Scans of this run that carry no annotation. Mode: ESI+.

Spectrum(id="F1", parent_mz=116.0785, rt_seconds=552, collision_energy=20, mz_array=[70.0650,71.0685], intensity_array=[100,5])

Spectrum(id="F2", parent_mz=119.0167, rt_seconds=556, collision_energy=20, mz_array=[70.0647,71.0683,73.0285,74.9896,77.0052,77.0389,103.0547], intensity_array=[41,100,48,41,98,30,100])

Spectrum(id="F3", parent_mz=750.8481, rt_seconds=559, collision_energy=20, mz_array=[86.0966,120.0819,130.0874,132.1024,133.1063,166.0867,263.1959,619.7544,620.2557,620.7543,621.2673,685.3011,685.8007,740.2783], intensity_array=[13,4,4,100,8,9,2,17,10,4,2,3,2,3])

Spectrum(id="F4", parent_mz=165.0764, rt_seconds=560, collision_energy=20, mz_array=[69.0325,79.0535,93.0704,103.0543,104.0569,107.0513,120.0812,121.0843], intensity_array=[4,5,5,31,3,3,100,10])

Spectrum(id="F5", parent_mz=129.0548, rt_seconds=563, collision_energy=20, mz_array=[69.0698,84.0808,86.0963], intensity_array=[3,6,100])

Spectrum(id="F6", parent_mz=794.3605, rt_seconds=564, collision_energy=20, mz_array=[86.0955,120.0819,132.1026,133.1057,184.0741,253.1190,663.2715,663.7700,728.8190], intensity_array=[14,13,100,11,31,12,31,24,16])

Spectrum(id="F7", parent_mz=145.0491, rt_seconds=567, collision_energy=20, mz_array=[74.0232,84.0809,85.0284,100.0767], intensity_array=[100,69,64,61])

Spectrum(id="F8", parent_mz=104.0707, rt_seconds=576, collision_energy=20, mz_array=[102.1275], intensity_array=[100])

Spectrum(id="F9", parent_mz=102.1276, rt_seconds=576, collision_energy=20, mz_array=[102.1277], intensity_array=[100])

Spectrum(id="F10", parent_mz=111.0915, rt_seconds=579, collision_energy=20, mz_array=[95.0604,111.0925], intensity_array=[87,100])

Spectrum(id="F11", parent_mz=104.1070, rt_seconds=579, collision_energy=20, mz_array=[88.0744,104.1071], intensity_array=[1,100])

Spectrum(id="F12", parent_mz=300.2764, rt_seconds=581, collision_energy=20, mz_array=[72.0801,118.0861,140.1436,298.3465,300.2771], intensity_array=[50,59,37,81,100])

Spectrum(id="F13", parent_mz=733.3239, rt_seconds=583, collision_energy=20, mz_array=[184.0736,733.3349], intensity_array=[42,100])

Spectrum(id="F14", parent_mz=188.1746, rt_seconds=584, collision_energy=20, mz_array=[72.0812,90.0548,100.0759,132.0772], intensity_array=[22,30,20,100])

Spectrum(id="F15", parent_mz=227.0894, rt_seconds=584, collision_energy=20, mz_array=[70.0651,114.0663], intensity_array=[26,100])

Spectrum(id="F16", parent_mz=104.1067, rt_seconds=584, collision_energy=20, mz_array=[104.1071], intensity_array=[100])

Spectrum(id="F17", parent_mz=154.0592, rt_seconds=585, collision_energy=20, mz_array=[88.0396], intensity_array=[100])

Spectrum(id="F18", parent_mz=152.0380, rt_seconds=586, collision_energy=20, mz_array=[88.0389], intensity_array=[100])

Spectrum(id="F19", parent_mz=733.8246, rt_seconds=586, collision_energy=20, mz_array=[184.0719,645.3340,733.8323], intensity_array=[19,13,100])

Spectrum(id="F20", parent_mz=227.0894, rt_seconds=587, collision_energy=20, mz_array=[70.0646,114.0671,127.0333], intensity_array=[81,78,100])

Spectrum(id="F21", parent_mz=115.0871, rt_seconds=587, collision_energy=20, mz_array=[70.0650], intensity_array=[100])

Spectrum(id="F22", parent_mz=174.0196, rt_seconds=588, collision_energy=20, mz_array=[70.0651,118.0867], intensity_array=[100,94])

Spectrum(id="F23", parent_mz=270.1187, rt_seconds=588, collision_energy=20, mz_array=[90.0550,91.0582], intensity_array=[100,4])

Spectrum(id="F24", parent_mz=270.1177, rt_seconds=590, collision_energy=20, mz_array=[90.0549,91.0582], intensity_array=[100,3])

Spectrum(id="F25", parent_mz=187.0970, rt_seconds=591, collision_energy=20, mz_array=[72.0808,84.0811,100.0767], intensity_array=[100,67,59])

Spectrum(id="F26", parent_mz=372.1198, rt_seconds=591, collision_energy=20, mz_array=[192.0542,370.4042], intensity_array=[40,100])

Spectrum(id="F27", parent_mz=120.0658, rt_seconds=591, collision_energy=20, mz_array=[118.0866], intensity_array=[100])

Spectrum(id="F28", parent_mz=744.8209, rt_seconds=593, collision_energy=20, mz_array=[744.3220,744.8258], intensity_array=[100,48])

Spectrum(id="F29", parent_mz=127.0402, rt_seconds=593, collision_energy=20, mz_array=[83.0603], intensity_array=[100])

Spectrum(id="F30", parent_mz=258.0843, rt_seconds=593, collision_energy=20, mz_array=[90.0552,104.1063], intensity_array=[100,53])

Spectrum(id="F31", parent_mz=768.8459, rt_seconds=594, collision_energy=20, mz_array=[768.8576], intensity_array=[100])

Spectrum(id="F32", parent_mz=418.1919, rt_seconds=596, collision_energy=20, mz_array=[72.0805,118.0880,169.0615,175.1087,400.1851,418.1945], intensity_array=[33,34,24,27,28,100])

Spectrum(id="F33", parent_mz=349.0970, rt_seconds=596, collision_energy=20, mz_array=[169.0365,170.0372], intensity_array=[100,10])

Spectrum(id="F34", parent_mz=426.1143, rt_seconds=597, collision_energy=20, mz_array=[90.0547], intensity_array=[100])

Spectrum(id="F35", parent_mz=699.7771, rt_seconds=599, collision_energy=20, mz_array=[184.0740], intensity_array=[100])

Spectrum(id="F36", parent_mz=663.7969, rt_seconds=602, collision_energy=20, mz_array=[175.1080,489.2304,655.2814,655.7854], intensity_array=[46,43,100,93])

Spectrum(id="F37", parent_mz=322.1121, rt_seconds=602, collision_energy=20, mz_array=[120.0652,142.0484,203.0531], intensity_array=[14,100,62])

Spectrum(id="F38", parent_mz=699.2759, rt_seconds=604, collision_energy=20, mz_array=[184.0743], intensity_array=[100])

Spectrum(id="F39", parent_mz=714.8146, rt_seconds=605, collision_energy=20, mz_array=[120.0660], intensity_array=[100])

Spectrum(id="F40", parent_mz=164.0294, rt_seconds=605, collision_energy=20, mz_array=[103.0389,162.1127], intensity_array=[40,100])

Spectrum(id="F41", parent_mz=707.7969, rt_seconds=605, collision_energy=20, mz_array=[177.0863,699.2798], intensity_array=[100,98])

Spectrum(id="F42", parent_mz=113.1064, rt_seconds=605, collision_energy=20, mz_array=[113.1072], intensity_array=[100])

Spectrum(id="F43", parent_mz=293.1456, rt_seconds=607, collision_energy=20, mz_array=[84.0447,101.0711,130.0506,131.0542,147.0773,148.0811], intensity_array=[16,5,58,4,100,6])

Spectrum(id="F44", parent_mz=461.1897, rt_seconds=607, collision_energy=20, mz_array=[147.0778,169.0589,315.1143,316.1141], intensity_array=[28,34,100,26])

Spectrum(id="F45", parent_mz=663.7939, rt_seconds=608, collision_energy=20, mz_array=[655.2819,655.7863,656.2878], intensity_array=[100,60,28])

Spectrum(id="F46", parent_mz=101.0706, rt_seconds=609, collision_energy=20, mz_array=[84.0452], intensity_array=[100])

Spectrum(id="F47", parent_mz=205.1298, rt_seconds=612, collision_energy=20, mz_array=[85.0283], intensity_array=[100])

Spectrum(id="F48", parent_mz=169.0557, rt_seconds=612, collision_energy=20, mz_array=[96.0677,97.0757,124.0878], intensity_array=[22,22,100])

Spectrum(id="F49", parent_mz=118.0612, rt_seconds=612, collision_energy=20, mz_array=[74.0605], intensity_array=[100])

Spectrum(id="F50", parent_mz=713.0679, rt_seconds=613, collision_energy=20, mz_array=[177.0446,179.0405,285.0480,287.0430,336.0530,338.0503,340.0465,342.0445,391.0537,393.0500,395.0474,444.0581,446.0546,448.0508,497.0601,499.0572,501.0548,503.0503], intensity_array=[14,16,13,9,38,100,79,26,25,27,11,29,40,24,22,41,25,10])

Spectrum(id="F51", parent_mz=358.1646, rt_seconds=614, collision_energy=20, mz_array=[212.0955,213.0981], intensity_array=[100,7])

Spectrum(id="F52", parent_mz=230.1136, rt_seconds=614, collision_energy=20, mz_array=[70.0657], intensity_array=[100])

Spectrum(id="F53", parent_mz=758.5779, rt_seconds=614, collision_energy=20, mz_array=[184.0740,758.5720], intensity_array=[79,100])

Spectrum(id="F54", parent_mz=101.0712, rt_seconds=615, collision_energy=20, mz_array=[84.0445], intensity_array=[100])

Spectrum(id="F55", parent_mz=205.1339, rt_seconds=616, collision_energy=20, mz_array=[85.0287], intensity_array=[100])

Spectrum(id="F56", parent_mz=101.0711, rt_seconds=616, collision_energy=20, mz_array=[84.0448], intensity_array=[100])

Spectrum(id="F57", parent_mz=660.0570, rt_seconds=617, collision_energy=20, mz_array=[338.0499], intensity_array=[100])

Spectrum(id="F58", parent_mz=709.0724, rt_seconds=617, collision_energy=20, mz_array=[71.0371,177.0444,179.0418,285.0478,336.0527,338.0502,340.0481,389.0574,391.0545,393.0513,442.0605,444.0579,446.0549,495.0643,497.0604,499.0584,551.0613,552.0620], intensity_array=[16,41,28,11,70,100,44,20,38,23,23,50,37,16,39,37,12,16])

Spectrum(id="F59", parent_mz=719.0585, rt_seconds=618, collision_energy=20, mz_array=[179.0411,181.0390,287.0431,289.0414,338.0503,340.0465,342.0442,344.0392,393.0514,395.0485,397.0446,446.0538,448.0513,450.0489,452.0430,501.0561,503.0540,505.0486], intensity_array=[26,16,16,11,30,100,96,32,21,34,21,19,45,37,15,25,37,21])

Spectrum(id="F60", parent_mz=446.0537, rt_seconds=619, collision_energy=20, mz_array=[177.0448,179.0398], intensity_array=[100,77])

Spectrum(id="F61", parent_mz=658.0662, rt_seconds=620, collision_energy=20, mz_array=[338.0511,340.0474], intensity_array=[80,100])

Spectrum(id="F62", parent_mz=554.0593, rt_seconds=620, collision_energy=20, mz_array=[71.0372,177.0433,179.0409,338.0505,339.0471,340.0475,341.0482,342.0428,391.0570,393.0511], intensity_array=[59,44,52,85,85,100,40,41,39,38])

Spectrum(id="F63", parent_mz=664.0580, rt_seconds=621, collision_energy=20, mz_array=[655.2796,655.7808], intensity_array=[100,76])

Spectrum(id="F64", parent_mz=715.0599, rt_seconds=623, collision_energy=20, mz_array=[71.0370,177.0442,179.0413,181.0389,338.0504,340.0468,342.0444,391.0538,393.0508,395.0485,444.0581,446.0540,448.0520,499.0577,501.0549,503.0522,553.0607,554.0596], intensity_array=[18,29,51,18,79,100,46,26,44,25,23,50,44,44,49,23,19,20])

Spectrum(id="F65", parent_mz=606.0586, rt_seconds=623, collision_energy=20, mz_array=[446.0539], intensity_array=[100])

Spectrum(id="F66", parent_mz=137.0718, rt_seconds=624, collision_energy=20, mz_array=[94.0649,137.0721], intensity_array=[48,100])

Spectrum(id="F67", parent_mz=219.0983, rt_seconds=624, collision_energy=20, mz_array=[84.0445,90.0542,130.0512,156.0668], intensity_array=[100,76,36,35])

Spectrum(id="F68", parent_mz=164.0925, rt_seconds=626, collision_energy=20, mz_array=[74.0235,101.0596], intensity_array=[92,100])

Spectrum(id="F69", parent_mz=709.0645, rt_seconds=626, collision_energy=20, mz_array=[71.0369,177.0448,179.0419,283.0502,285.0468,336.0533,338.0504,340.0475,389.0576,391.0541,393.0518,442.0610,444.0576,446.0544,495.0656,497.0607,499.0576,552.0630], intensity_array=[13,36,24,13,12,67,100,42,18,37,19,19,44,33,15,35,36,13])

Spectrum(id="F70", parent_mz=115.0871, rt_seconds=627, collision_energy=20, mz_array=[70.0652], intensity_array=[100])

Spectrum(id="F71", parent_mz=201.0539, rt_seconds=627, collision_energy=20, mz_array=[126.0218], intensity_array=[100])

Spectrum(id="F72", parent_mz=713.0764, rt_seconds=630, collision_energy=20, mz_array=[71.0372,177.0442,179.0412,285.0465,336.0516,338.0499,340.0468,342.0442,391.0545,393.0507,395.0479,444.0567,446.0544,448.0514,497.0605,499.0573,501.0557,552.0623], intensity_array=[16,38,40,15,31,100,97,27,37,43,16,44,56,30,27,47,33,17])

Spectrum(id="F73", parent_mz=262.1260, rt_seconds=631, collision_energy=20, mz_array=[133.0616], intensity_array=[100])

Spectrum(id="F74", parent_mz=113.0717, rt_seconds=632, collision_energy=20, mz_array=[70.0652], intensity_array=[100])

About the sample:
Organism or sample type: Homo sapiens
MS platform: Bruker Impact II QqTOF
Clinical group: compensated NAFLD-related cirrhosis
Method: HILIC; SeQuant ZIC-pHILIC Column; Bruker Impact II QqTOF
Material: serum
Sample: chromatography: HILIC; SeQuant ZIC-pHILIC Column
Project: Cirrhosis-related metabolomics study
Repository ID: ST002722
